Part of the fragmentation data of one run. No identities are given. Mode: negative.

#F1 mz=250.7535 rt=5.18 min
206.9514,527|188.9393,999

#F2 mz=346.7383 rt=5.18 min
276.7498,781|274.7571,999

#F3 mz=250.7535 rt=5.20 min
188.9398,999

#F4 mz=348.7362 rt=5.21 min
276.7514,999|126.9041,421|110.0372,250

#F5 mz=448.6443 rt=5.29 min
196.2373,999

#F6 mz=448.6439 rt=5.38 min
206.8850,999

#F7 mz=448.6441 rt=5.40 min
286.7892,999

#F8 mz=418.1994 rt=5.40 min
418.1970,837|254.7461,235|252.7540,295|201.1138,530|199.0908,229|190.0992,999

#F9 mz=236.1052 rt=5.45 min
177.0899,999

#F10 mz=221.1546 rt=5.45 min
221.1557,999|221.0226,203|220.1476,280

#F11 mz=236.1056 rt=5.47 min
177.0914,999

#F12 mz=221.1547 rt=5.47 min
221.1532,999|205.1255,512

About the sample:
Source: Asparagopsis taxiformis
Acquired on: Bruker timsTOF
Time: Spring
Material: gametophyte thalli
Sampling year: 2022
Extract: crude extract
This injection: site: Shikmona
Title: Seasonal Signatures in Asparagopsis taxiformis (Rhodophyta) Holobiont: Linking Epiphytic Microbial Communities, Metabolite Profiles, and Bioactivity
